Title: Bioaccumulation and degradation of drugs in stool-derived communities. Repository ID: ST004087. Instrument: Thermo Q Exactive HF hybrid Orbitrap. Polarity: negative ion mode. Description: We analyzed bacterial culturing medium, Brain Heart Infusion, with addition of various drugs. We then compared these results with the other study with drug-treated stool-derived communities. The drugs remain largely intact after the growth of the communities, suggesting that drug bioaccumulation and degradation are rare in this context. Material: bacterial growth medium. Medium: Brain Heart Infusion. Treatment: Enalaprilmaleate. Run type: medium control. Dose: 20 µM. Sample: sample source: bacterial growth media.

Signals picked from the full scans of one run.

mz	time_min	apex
378.128	2.55	1.3e5
399.985	2.56	1.3e6
535.960	2.56	6.9e5
603.948	2.56	4.4e5
305.018	2.56	3.3e5
297.070	2.56	2.4e5
129.935	2.56	2.2e5
115.897	2.56	1.5e5
227.077	2.56	1.0e6
356.146	2.56	8.7e5
473.208	2.56	7.8e5
499.205	2.56	6.6e5
358.199	2.56	4.4e5
370.162	2.56	4.1e5
223.083	2.56	3.8e5
285.107	2.56	3.7e5
201.981	2.56	3.6e5
551.010	2.56	2.3e5
360.128	2.56	2.1e5
372.214	2.56	1.9e5
209.066	2.56	1.9e5
521.187	2.56	1.7e5
489.236	2.56	1.3e5
124.007	2.57	9.8e5
381.188	2.57	9.1e5
602.284	2.57	6.9e5
415.035	2.57	6.0e5
569.258	2.57	3.6e5
483.023	2.57	3.3e5
349.162	2.57	2.6e5
512.273	2.57	2.3e5
341.183	2.57	2.3e5
340.125	2.57	2.2e5
400.220	2.57	1.7e5
314.172	2.57	1.7e5
77.024	2.58	1.3e6
77.026	2.58	1.2e6
284.162	2.58	1.1e6
338.110	2.58	1.1e6
411.199	2.58	1.1e6
129.032	2.58	9.4e5
347.047	2.58	9.3e5
131.034	2.58	9.1e5
185.056	2.58	7.9e5
170.045	2.58	6.3e5
399.144	2.58	5.9e5
201.051	2.58	5.0e5
316.188	2.58	4.9e5
242.078	2.58	4.6e5
326.110	2.58	4.2e5
114.055	2.58	4.2e5
393.188	2.58	3.0e5
176.056	2.58	3.0e5
369.214	2.58	2.7e5
357.215	2.58	2.2e5
125.024	2.58	2.0e5
278.115	2.58	1.7e5
249.091	2.58	1.2e6
188.056	2.58	1.1e6
216.051	2.58	1.0e6
332.183	2.58	9.4e5
217.029	2.58	8.4e5
173.056	2.58	7.6e5
144.030	2.58	7.3e5
132.029	2.58	6.5e5
371.266	2.58	5.9e5
202.108	2.58	5.1e5
327.131	2.58	5.1e5
61.987	2.58	4.6e5
232.028	2.58	4.6e5
117.928	2.58	4.4e5
204.051	2.58	3.8e5
352.151	2.58	3.1e5
626.316	2.58	2.7e5
415.220	2.58	2.5e5
142.050	2.58	2.5e5
245.134	2.58	2.4e5
322.141	2.58	2.0e5
72.992	2.58	1.7e5
328.115	2.59	1.4e6
177.040	2.59	1.4e6
85.028	2.59	1.3e6
293.115	2.59	1.3e6
440.252	2.59	1.2e6
344.183	2.59	1.2e6
175.024	2.59	1.1e6
301.152	2.59	9.6e5
115.003	2.59	9.6e5
354.131	2.59	8.8e5
190.279	2.59	7.5e5
191.763	2.59	7.4e5
259.007	2.59	4.9e5
470.190	2.59	4.8e5
264.110	2.59	4.0e5
222.077	2.59	3.1e5
207.050	2.59	2.6e5
129.018	2.59	1.3e6
186.040	2.59	1.1e6
666.348	2.59	9.8e5
205.065	2.59	9.0e5
583.310	2.59	7.8e5
280.989	2.59	5.1e5
275.089	2.59	4.8e5
439.220	2.59	4.3e5
213.001	2.59	4.1e5
95.013	2.59	3.9e5
540.232	2.59	2.3e5
154.998	2.59	1.7e5
90.987	2.59	1.5e5
188.093	2.60	1.2e6
228.062	2.60	6.7e5
774.332	2.60	5.8e5
435.200	2.60	5.1e5
292.130	2.60	5.1e5
132.066	2.60	5.0e5
335.146	2.60	4.1e5
640.332	2.61	1.2e6
302.172	2.61	7.4e5
704.309	2.61	6.6e5
353.157	2.61	6.4e5
241.080	2.61	3.6e5
343.199	2.61	3.3e5
129.102	2.61	2.5e5
124.040	2.61	1.8e5
447.192	2.62	1.1e6
576.235	2.62	6.5e5
159.040	2.62	3.9e5
104.034	2.62	3.4e5
286.105	2.62	3.4e5
399.273	2.62	3.2e5
283.055	2.62	3.1e5
373.123	2.62	2.7e5
199.072	2.62	2.2e5
308.125	2.62	1.9e5
60.766	2.62	1.9e5
431.142	2.62	1.1e6
351.105	2.62	7.7e5
475.205	2.62	7.0e5
329.060	2.62	4.6e5
261.073	2.62	4.5e5
349.162	2.62	3.3e5
314.993	2.62	3.1e5
407.168	2.62	2.7e5
64.783	2.62	2.6e5
327.117	2.62	2.5e5
64.782	2.62	2.4e5
503.200	2.62	1.4e5
190.975	2.63	6.2e5
433.194	2.63	4.1e5
250.094	2.63	3.6e5
301.131	2.63	2.2e5
233.155	2.63	1.8e5
275.071	2.64	5.9e5
854.428	2.64	3.8e5
319.171	2.64	3.5e5
576.271	2.64	3.2e5
277.123	2.64	2.9e5
406.183	2.64	2.2e5
395.131	2.64	7.5e5
331.113	2.64	5.5e5
435.246	2.64	5.2e5
242.126	2.64	4.8e5
439.194	2.64	3.6e5
372.139	2.64	2.4e5
474.221	2.64	2.0e5
327.167	2.64	1.9e5
355.199	2.65	7.1e5
350.137	2.65	1.8e5
438.209	2.66	1.4e6
156.066	2.66	1.2e6
281.114	2.66	1.2e6
387.060	2.66	9.9e5
436.158	2.66	9.6e5
209.066	2.66	8.9e5
315.093	2.66	8.6e5
130.061	2.66	8.5e5
354.141	2.66	8.0e5
332.183	2.66	7.5e5
383.168	2.66	7.5e5
424.032	2.66	7.3e5
131.034	2.66	6.9e5
85.028	2.66	6.9e5
454.205	2.66	5.0e5
144.029	2.66	5.0e5
171.040	2.66	4.5e5
215.114	2.66	3.6e5
163.024	2.66	3.5e5
191.973	2.66	3.2e5
218.103	2.66	2.8e5
202.072	2.66	2.7e5
473.226	2.66	2.3e5
472.242	2.66	2.2e5
243.018	2.66	2.1e5
185.006	2.66	2.0e5
72.992	2.66	1.8e5
99.008	2.66	1.5e5
227.104	2.67	1.5e6
330.077	2.67	1.4e6
348.124	2.67	1.3e6
229.046	2.67	1.2e6
626.298	2.67	1.2e6
316.115	2.67	1.2e6
279.099	2.67	1.2e6
262.087	2.67	8.8e5
458.188	2.67	6.8e5
265.094	2.67	6.4e5
130.050	2.67	5.8e5
410.178	2.67	4.9e5
284.045	2.67	4.8e5
245.183	2.67	4.5e5
431.215	2.67	4.4e5
371.267	2.67	4.4e5
71.013	2.67	4.0e5
443.215	2.67	3.9e5
317.098	2.67	3.9e5
219.051	2.67	3.4e5
310.097	2.67	3.4e5
179.730	2.67	3.2e5
314.100	2.67	3.0e5
272.089	2.67	2.7e5
61.278	2.67	2.7e5
272.078	2.67	2.3e5
118.998	2.67	2.2e5
376.136	2.67	2.0e5
269.052	2.67	1.9e5
278.125	2.67	1.3e6
504.147	2.67	1.3e6
525.232	2.67	1.3e6
155.046	2.67	1.1e6
470.152	2.67	8.6e5
196.072	2.67	8.6e5
187.941	2.67	8.4e5
522.231	2.67	8.2e5
191.034	2.67	7.6e5
329.183	2.67	7.0e5
338.136	2.67	5.9e5
284.136	2.67	5.7e5
399.189	2.67	5.6e5
446.142	2.67	5.5e5
498.231	2.67	5.1e5
417.200	2.67	4.8e5
573.268	2.67	4.6e5
357.251	2.67	4.5e5
131.045	2.67	3.6e5
486.257	2.67	3.5e5
529.263	2.67	3.4e5
385.173	2.67	3.4e5
275.089	2.67	3.2e5
245.078	2.67	2.9e5
351.087	2.67	2.6e5
445.231	2.67	2.6e5
200.056	2.67	2.6e5
246.111	2.67	2.4e5
502.253	2.67	2.2e5
117.074	2.67	1.9e5
276.073	2.67	1.9e5
113.925	2.67	1.8e5
398.205	2.67	1.8e5
104.943	2.67	1.7e5
263.071	2.68	1.3e6
560.240	2.68	8.7e5
191.055	2.68	7.5e5
422.142	2.68	6.8e5
484.215	2.68	5.3e5
232.932	2.68	4.2e5
298.070	2.68	3.8e5
183.974	2.68	3.4e5
234.062	2.68	2.9e5
317.045	2.68	2.9e5
335.110	2.68	2.7e5
507.230	2.68	2.3e5
413.205	2.68	2.0e5
347.110	2.68	1.8e5
544.263	2.69	8.4e5
358.125	2.69	4.9e5
289.141	2.69	3.2e5
269.137	2.69	3.1e5
61.032	2.69	1.8e5
435.189	2.69	9.5e5
495.258	2.69	3.2e5
374.176	2.69	2.2e5
484.242	2.70	1.4e6
421.183	2.70	1.3e6
226.039	2.70	1.1e6
315.168	2.70	1.1e6
526.216	2.70	1.0e6
267.099	2.70	9.6e5
191.006	2.70	5.5e5
396.054	2.70	3.6e5
202.997	2.70	2.9e5
216.051	2.70	2.7e5
574.272	2.70	2.7e5
300.083	2.70	2.1e5
206.049	2.70	2.0e5
155.975	2.70	1.6e5
378.134	2.70	1.3e5
358.173	2.70	1.3e5
309.109	2.71	1.5e6
256.130	2.71	1.3e6
191.030	2.71	1.2e6
72.008	2.71	1.1e6
628.311	2.71	9.8e5
171.077	2.71	9.5e5
298.114	2.71	8.3e5
753.380	2.71	7.4e5
68.995	2.71	7.0e5
259.091	2.71	7.0e5
476.153	2.71	6.9e5
140.966	2.71	6.5e5
331.162	2.71	6.1e5
186.038	2.71	5.4e5
317.136	2.71	4.7e5
119.047	2.71	3.7e5
262.057	2.71	3.5e5
375.189	2.71	3.4e5
201.124	2.71	3.2e5
61.279	2.71	3.1e5
201.099	2.71	3.0e5
458.226	2.71	2.8e5
663.301	2.71	2.7e5
313.152	2.71	2.7e5
276.102	2.71	2.5e5
117.691	2.71	2.4e5
644.326	2.71	2.3e5
118.411	2.71	2.2e5
217.976	2.71	2.0e5
513.268	2.71	1.8e5
258.979	2.71	1.5e5
225.007	2.71	1.5e5
264.073	2.71	1.4e5
182.057	2.71	8.7e5
379.173	2.71	5.1e5
294.110	2.71	3.4e5
359.194	2.71	3.3e5
266.078	2.71	3.1e5
275.125	2.71	2.7e5
372.105	2.71	2.6e5
380.147	2.71	2.4e5
459.210	2.71	2.3e5
335.146	2.71	2.2e5
260.114	2.71	2.0e5
542.163	2.71	1.8e5
402.200	2.71	1.6e5
613.267	2.72	1.5e6
295.094	2.72	1.3e6
369.043	2.72	1.2e6
288.120	2.72	8.4e5
385.137	2.72	6.0e5
366.131	2.72	3.3e5
383.168	2.72	2.0e5
115.087	2.72	1.7e5
112.040	2.72	1.7e5
341.183	2.72	1.4e5
489.203	2.73	1.4e6
811.422	2.73	9.2e5
163.024	2.73	7.1e5
607.215	2.73	5.7e5
569.294	2.73	4.8e5
866.392	2.73	4.6e5
357.178	2.73	3.3e5
263.107	2.73	2.8e5
229.156	2.73	2.6e5
470.189	2.73	2.4e5
420.199	2.73	2.4e5
303.029	2.73	2.1e5
98.024	2.73	1.8e5
132.066	2.73	1.8e5
557.222	2.73	1.6e5
448.242	2.73	1.6e5
414.273	2.73	1.6e5
408.142	2.73	1.6e5
422.178	2.74	6.9e5
456.210	2.74	4.2e5
660.312	2.74	3.6e5
188.056	2.74	3.5e5
514.253	2.74	3.0e5
330.094	2.74	2.4e5
173.056	2.74	2.1e5
526.252	2.74	1.9e5
261.073	2.74	1.8e5
167.044	2.74	1.6e5
530.247	2.74	1.6e5
343.162	2.74	1.5e5
404.168	2.74	1.4e5
543.279	2.74	1.5e6
413.070	2.74	1.3e6
371.121	2.74	6.9e5
374.119	2.74	5.0e5
336.121	2.74	3.9e5
478.191	2.74	3.8e5
296.102	2.74	3.7e5
160.061	2.74	3.5e5
476.216	2.74	2.8e5
541.263	2.74	2.8e5
410.106	2.74	2.6e5
352.064	2.74	2.4e5
204.051	2.74	2.3e5
314.136	2.74	2.2e5
360.051	2.74	1.9e5
386.059	2.74	1.8e5
